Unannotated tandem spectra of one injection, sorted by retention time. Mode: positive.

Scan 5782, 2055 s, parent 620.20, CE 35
428.13:1.00
192.98:0.33
314.01:0.20
212.04:0.04
541.40:0.04
410.23:0.03
392.17:0.03
610.29:0.03
374.19:0.02
602.27:0.02

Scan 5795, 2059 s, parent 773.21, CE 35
465.13:1.00
626.93:0.52
611.06:0.35
303.06:0.34
449.07:0.09
345.13:0.02
413.24:0.02
430.98:0.01
593.24:0.01
447.14:0.01

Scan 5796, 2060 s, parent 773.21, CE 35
465.06:1.00
627.01:0.61
611.00:0.54
303.05:0.36
449.08:0.11
431.18:0.02
345.20:0.02
413.19:0.02
593.03:0.02
755.21:0.02

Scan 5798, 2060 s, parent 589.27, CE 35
570.37:1.00
571.51:0.66
457.17:0.52
427.12:0.44
441.18:0.38
552.73:0.37
459.18:0.36
264.95:0.33
456.24:0.32
544.38:0.31

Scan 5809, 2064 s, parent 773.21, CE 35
465.10:1.00
627.03:0.60
610.96:0.39
303.07:0.38
449.12:0.09
413.08:0.02
345.24:0.02
447.24:0.02
431.19:0.01
755.23:0.01

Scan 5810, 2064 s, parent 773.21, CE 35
465.10:1.00
627.04:0.72
610.98:0.54
303.19:0.32
449.16:0.11
413.11:0.02
431.18:0.02
345.09:0.02
593.09:0.02
755.11:0.02

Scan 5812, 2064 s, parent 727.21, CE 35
595.15:1.00
577.23:0.16
529.18:0.04
475.17:0.03
709.20:0.02
559.18:0.02

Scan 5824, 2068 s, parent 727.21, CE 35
595.16:1.00
577.25:0.17
529.24:0.04
475.14:0.03
709.15:0.02
559.24:0.02

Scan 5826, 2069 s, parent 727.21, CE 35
595.18:1.00
596.18:0.24
577.18:0.17
578.22:0.05
475.17:0.04
529.20:0.03
709.14:0.03
559.07:0.02
530.15:0.01
476.18:0.01

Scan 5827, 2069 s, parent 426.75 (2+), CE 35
389.37:1.00
567.39:0.88
417.98:0.83
375.32:0.77
664.43:0.70
362.42:0.58
454.33:0.57
285.98:0.48
380.42:0.43
409.04:0.42

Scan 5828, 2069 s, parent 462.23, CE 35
444.21:1.00
404.06:0.62
206.69:0.42
344.98:0.38
284.22:0.37
173.14:0.32
260.08:0.28
366.49:0.28
150.13:0.26
235.24:0.23

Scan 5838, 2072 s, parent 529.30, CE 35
265.12:1.00
445.25:0.65
367.09:0.31
520.46:0.29
438.03:0.26
511.58:0.22
517.96:0.22
283.35:0.17
248.04:0.15
458.08:0.15

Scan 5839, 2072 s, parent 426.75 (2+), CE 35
375.43:1.00
389.35:0.99
567.35:0.90
417.95:0.79
362.43:0.70
664.38:0.65
286.05:0.55
454.34:0.54
409.01:0.46
380.43:0.39

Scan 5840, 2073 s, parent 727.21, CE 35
595.16:1.00
577.10:0.18
475.22:0.04
529.14:0.03
709.17:0.02
559.20:0.01

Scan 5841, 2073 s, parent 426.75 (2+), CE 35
375.42:1.00
389.42:0.85
567.35:0.62
664.46:0.49
362.48:0.46
454.33:0.46
417.82:0.45
285.96:0.39
409.03:0.36
380.43:0.30

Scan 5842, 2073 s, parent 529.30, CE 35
266.18:1.00
265.11:0.91
344.25:0.52
512.33:0.22
346.25:0.15
458.60:0.14
440.02:0.13
521.50:0.11
485.27:0.11
248.92:0.11

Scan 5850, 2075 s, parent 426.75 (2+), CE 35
375.47:1.00
567.38:0.94
417.99:0.75
664.38:0.72
389.27:0.70
454.28:0.70
362.26:0.47
286.05:0.43
409.03:0.41
317.27:0.33

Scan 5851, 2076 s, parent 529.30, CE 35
265.12:1.00
367.24:0.24
445.22:0.22
441.37:0.15
485.00:0.12
511.19:0.12
509.29:0.12
515.86:0.09
433.03:0.08
209.32:0.08

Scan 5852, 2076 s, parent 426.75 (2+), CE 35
389.27:1.00
567.36:0.97
375.43:0.85
417.99:0.74
362.40:0.60
664.47:0.56
454.35:0.52
286.06:0.49
408.97:0.42
380.37:0.40

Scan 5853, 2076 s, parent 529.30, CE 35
266.02:1.00
512.00:0.79
344.32:0.58
518.25:0.52
265.09:0.38
448.87:0.38
437.68:0.35
319.83:0.28
501.69:0.27
249.37:0.26

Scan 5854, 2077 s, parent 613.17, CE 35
451.21:1.00
467.02:0.88
594.41:0.66
305.07:0.60
577.03:0.59
595.24:0.58
449.05:0.55
569.21:0.33
450.58:0.27
432.78:0.26

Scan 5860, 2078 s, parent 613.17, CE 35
451.08:1.00
595.23:0.92
305.02:0.86
467.09:0.82
577.05:0.81
449.10:0.72
594.59:0.50
569.32:0.32
347.22:0.29
491.06:0.26

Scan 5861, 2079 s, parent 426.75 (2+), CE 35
375.44:1.00
567.35:0.85
389.23:0.72
664.41:0.60
362.37:0.55
454.32:0.47
286.01:0.47
408.99:0.45
417.82:0.45
389.89:0.44

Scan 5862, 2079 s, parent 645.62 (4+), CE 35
808.92:1.00
806.87:0.90
771.15:0.71
704.37:0.65
737.47:0.36
620.18:0.22
627.17:0.22
622.71:0.19
607.05:0.18
798.18:0.18

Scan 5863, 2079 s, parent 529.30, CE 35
510.99:1.00
426.05:0.92
519.80:0.83
367.37:0.70
265.19:0.61
490.50:0.61
511.86:0.56
496.47:0.33
439.09:0.32
445.23:0.31

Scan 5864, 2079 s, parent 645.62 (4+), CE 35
808.79:1.00
806.77:0.82
771.11:0.82
704.36:0.69
737.33:0.37
606.74:0.23
783.60:0.21
798.08:0.20
627.13:0.19
670.70:0.12

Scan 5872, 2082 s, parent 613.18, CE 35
595.06:1.00
451.10:0.60
466.99:0.48
449.06:0.44
569.28:0.33
305.10:0.31
577.07:0.28
491.04:0.16
593.99:0.14
588.40:0.14

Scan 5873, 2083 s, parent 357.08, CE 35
177.06:1.00
339.20:0.84
146.99:0.34
321.22:0.28
338.27:0.15
145.03:0.14
297.47:0.13
204.85:0.11
348.42:0.10
324.85:0.10

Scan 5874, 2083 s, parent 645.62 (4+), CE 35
808.82:1.00
806.78:0.89
704.29:0.50
771.00:0.42
737.30:0.38
627.09:0.32
606.79:0.27
798.06:0.21
622.58:0.18
783.51:0.15

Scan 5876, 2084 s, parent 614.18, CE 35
570.30:1.00
596.21:0.76
578.13:0.38
569.29:0.37
467.69:0.26
595.31:0.22
561.02:0.20
306.14:0.16
392.89:0.16
519.84:0.15

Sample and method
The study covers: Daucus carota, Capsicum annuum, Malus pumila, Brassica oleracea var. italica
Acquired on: LTQ-FT (Thermo Fisher Scientific)
Sample: tissue: peeled fruit; organism: Citrus sinensis; isolate: KDRI2022_SE62_KP011
Dataset: LC-MS analysis of 15 vegetables and fruits
